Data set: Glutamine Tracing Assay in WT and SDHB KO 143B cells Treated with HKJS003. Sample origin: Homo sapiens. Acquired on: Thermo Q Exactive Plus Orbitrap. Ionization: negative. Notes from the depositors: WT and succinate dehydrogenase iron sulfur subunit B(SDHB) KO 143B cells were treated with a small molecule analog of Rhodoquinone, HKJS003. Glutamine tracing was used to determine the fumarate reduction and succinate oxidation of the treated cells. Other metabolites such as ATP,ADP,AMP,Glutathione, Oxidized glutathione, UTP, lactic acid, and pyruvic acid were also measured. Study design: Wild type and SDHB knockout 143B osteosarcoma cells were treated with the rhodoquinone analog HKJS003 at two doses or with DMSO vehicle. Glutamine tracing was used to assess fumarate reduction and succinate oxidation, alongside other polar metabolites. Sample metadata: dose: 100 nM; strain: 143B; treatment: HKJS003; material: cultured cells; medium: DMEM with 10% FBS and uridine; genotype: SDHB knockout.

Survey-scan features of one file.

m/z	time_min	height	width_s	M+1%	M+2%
237.089	2.51	6.4e4	8	-	-
174.066	2.51	6.2e4	17	-	-
89.013	2.51	6.2e4	19	-	-
158.071	2.51	6.1e4	16	-	-
151.061	2.51	6.0e4	15	-	-
196.062	2.51	6.0e4	15	-	-
140.045	2.51	5.9e4	6	-	-
239.105	2.51	5.8e4	4	-	-
191.093	2.51	5.7e4	17	-	-
160.062	2.51	5.6e4	6	-	-
135.067	2.51	5.4e4	25	-	-
162.078	2.51	5.4e4	16	-	-
309.102	2.52	1.4e5	6	19	-
225.089	2.52	7.4e4	19	-	-
378.242	2.52	6.0e4	6	-	-
412.318	2.52	5.7e4	4	-	-
228.089	2.52	5.6e4	16	-	-
203.105	2.54	2.0e5	6	-	-
566.284	2.54	1.2e5	10	42	10
144.044	2.56	8.4e4	13	-	-
138.019	2.59	8.7e4	134	-	-
172.991	2.59	7.3e4	12	-	-
94.992	2.59	6.1e4	34	-	-
513.155	2.59	7.4e4	23	-	-
357.062	2.59	5.8e4	13	17	-
196.010	2.61	3.1e5	13	-	-
134.006	2.64	4.1e5	18	-	-
115.039	2.68	4.3e5	149	-	-
180.033	2.68	2.6e5	18	-	-
136.051	2.68	1.9e5	7	-	-
174.055	2.71	8.4e4	10	-	-
135.011	2.71	5.5e4	6	-	-
117.928	2.76	7.1e4	122	-	-
150.001	2.76	6.7e4	66	-	-
371.059	2.78	2.8e5	15	22	3
241.073	2.79	8.9e4	25	-	-
85.998	2.81	5.0e5	13	-	-
244.061	2.81	8.1e4	26	-	-
131.070	2.81	7.2e4	53	-	-
91.029	2.83	4.9e5	6	-	-
93.033	2.83	4.8e5	6	-	-
136.050	2.83	2.7e5	6	-	-
164.046	2.83	2.1e5	28	-	-
134.071	2.83	8.6e4	28	-	-
117.018	2.83	5.5e4	22	-	-
135.030	2.83	5.4e4	7	-	-
160.062	2.85	5.6e4	6	-	-
193.069	2.88	7.3e4	28	-	-
188.986	2.93	8.5e4	10	-	-
158.081	2.95	6.4e4	54	-	-
91.029	2.98	5.1e5	9	-	-
131.035	2.98	5.0e5	7	-	-
75.007	2.98	4.0e5	44	-	-
134.035	2.98	3.8e5	9	-	-
157.051	2.98	3.7e5	7	-	-
148.051	2.98	3.6e5	9	-	-
130.040	2.98	3.6e5	9	-	-
118.040	2.98	3.2e5	10	-	-
133.051	2.98	3.2e5	10	-	-
136.051	2.98	3.1e5	7	-	-
122.035	2.98	2.7e5	7	-	-
159.067	2.98	2.6e5	7	-	-
186.078	2.98	2.5e5	10	-	-
163.062	2.98	2.5e5	9	-	-
107.024	2.98	2.4e5	9	-	-
147.067	2.98	2.2e5	7	-	-
220.065	2.98	1.8e5	32	-	-
162.066	2.98	1.7e5	9	-	-
108.019	2.98	1.7e5	9	-	-
175.062	2.98	1.6e5	10	-	-
172.062	2.98	1.5e5	7	-	-
173.082	2.98	1.5e5	7	-	-
198.078	2.98	1.4e5	7	-	-
146.071	2.98	1.4e5	10	-	-
149.046	2.98	1.3e5	9	-	-
213.089	2.98	1.2e5	7	-	-
202.073	2.98	1.2e5	9	-	-
146.035	2.98	1.1e5	9	-	-
108.055	2.98	1.1e5	10	-	-
161.046	2.98	1.1e5	7	-	-
187.062	2.98	1.1e5	10	-	-
173.046	2.98	1.1e5	7	-	-
134.071	2.98	1.0e5	9	-	-
210.078	2.98	1.0e5	7	-	-
190.073	2.98	1.0e5	7	-	-
133.040	2.98	9.9e4	10	-	-
116.024	2.98	9.8e4	7	-	-
201.077	2.98	8.4e4	7	-	-
135.030	2.98	8.2e4	6	-	-
135.055	2.98	8.1e4	9	-	-
158.046	2.98	7.9e4	7	-	-
200.094	2.98	7.6e4	7	-	-
120.019	2.98	7.6e4	7	-	-
183.067	2.98	7.4e4	9	-	-
161.082	2.98	6.9e4	9	-	-
150.030	2.98	6.8e4	9	-	-
212.094	2.98	6.7e4	10	-	-
142.050	2.98	6.5e4	51	-	-
174.066	2.98	6.4e4	7	-	-
203.093	2.98	6.3e4	20	-	-
164.082	2.98	6.3e4	38	-	-
104.024	2.98	6.1e4	6	-	-
196.062	2.98	5.9e4	9	-	-
135.067	2.98	5.9e4	9	-	-
110.043	2.98	5.8e4	12	-	-
156.056	2.98	5.7e4	10	-	-
188.057	2.98	5.7e4	7	-	-
200.057	2.98	5.7e4	7	-	-
140.046	2.98	5.7e4	6	-	-
178.061	2.98	5.5e4	10	-	-
159.030	2.98	5.4e4	22	-	-
230.104	2.98	5.3e4	7	-	-
139.050	3.00	6.8e4	16	-	-
174.078	3.00	6.5e4	7	-	-
158.071	3.00	6.5e4	9	-	-
162.078	3.00	5.7e4	7	-	-
160.062	3.00	5.5e4	7	-	-
136.040	3.03	6.0e4	22	-	-
93.033	3.05	4.5e5	19	-	-
132.048	3.05	2.0e5	18	-	-
209.045	3.05	1.9e5	26	-	-
137.037	3.05	5.4e4	15	-	-
85.998	3.10	4.2e5	6	-	-
172.040	3.10	1.5e5	25	-	-
180.015	3.10	1.1e5	18	-	-
179.053	3.10	6.1e4	23	-	-
136.050	3.12	1.8e5	6	-	-
191.057	3.12	1.4e5	36	-	-
79.956	3.12	5.4e4	9	-	-
76.969	3.15	3.4e5	12	-	-
188.092	3.15	3.2e5	29	12	-
192.060	3.17	5.0e5	28	-	-
192.049	3.17	6.9e4	29	-	-
79.956	3.22	7.9e4	6	-	-
148.043	3.22	5.4e4	31	-	-
125.035	3.24	2.3e5	26	-	-
136.050	3.24	1.3e5	6	-	-
144.045	3.24	9.2e4	15	-	-
79.956	3.27	7.0e4	7	-	-
241.083	3.29	3.0e5	13	13	-
304.079	3.29	8.1e4	16	-	-
93.033	3.32	4.5e5	13	-	-
176.020	3.32	3.7e5	13	22	-
98.060	3.32	1.2e5	22	-	-
375.031	3.32	1.2e5	13	23	7
352.041	3.32	7.2e4	15	-	-
121.040	3.34	3.6e5	16	-	-
116.927	3.37	5.1e5	25	-	-
117.055	3.39	1.3e5	47	-	-
137.082	3.41	9.1e4	12	-	-
357.062	3.41	5.4e4	22	-	-
165.077	3.44	3.7e5	16	9	-
146.027	3.44	7.8e4	19	-	-
91.029	3.49	4.1e5	20	-	-
75.007	3.49	3.9e5	64	-	-
236.096	3.49	1.3e5	145	-	-
76.003	3.49	9.9e4	13	-	-
94.003	3.49	6.3e4	12	-	-
135.067	3.49	5.3e4	26	-	-
238.108	3.52	9.9e4	76	-	-
552.297	3.54	5.8e4	130	-	-
76.969	3.56	3.7e5	18	-	-
376.134	3.57	3.7e5	42	-	-
131.035	3.58	4.8e5	18	-	-
157.051	3.58	3.2e5	20	-	-
144.056	3.58	1.6e5	26	-	-
213.089	3.58	1.1e5	18	-	-
158.046	3.58	9.7e4	9	-	-
210.078	3.58	9.7e4	18	-	-
133.040	3.58	9.4e4	18	-	-
214.073	3.58	9.2e4	9	-	-
201.077	3.58	8.7e4	18	-	-
116.024	3.58	8.5e4	19	-	-
156.056	3.58	8.0e4	10	-	-
190.073	3.58	7.8e4	19	-	-
216.089	3.58	7.6e4	22	-	-
200.094	3.58	6.9e4	18	-	-
239.105	3.58	6.5e4	9	-	-
89.013	3.58	6.4e4	18	-	-
174.066	3.58	6.2e4	19	-	-
139.075	3.58	6.2e4	19	-	-
159.030	3.58	6.1e4	13	-	-
188.057	3.58	6.0e4	16	-	-
196.062	3.58	5.8e4	19	-	-
142.040	3.58	5.5e4	15	-	-
204.088	3.58	5.5e4	22	-	-
456.106	3.59	1.2e5	36	-	-
377.137	3.61	8.3e4	32	-	-
129.055	3.63	5.0e5	51	-	-
227.550	3.63	6.5e4	19	-	-
189.542	3.63	5.7e4	39	-	-
115.075	3.66	3.7e5	26	-	-
218.103	3.66	2.8e5	29	-	-
248.998	3.71	1.2e5	13	-	-
93.033	3.73	4.9e5	47	-	-
116.927	3.73	4.6e5	6	-	-
137.035	3.73	2.8e5	41	-	-
76.003	3.73	1.7e5	6	-	-
119.024	3.73	1.3e5	22	-	-
184.062	3.73	1.2e5	6	-	-
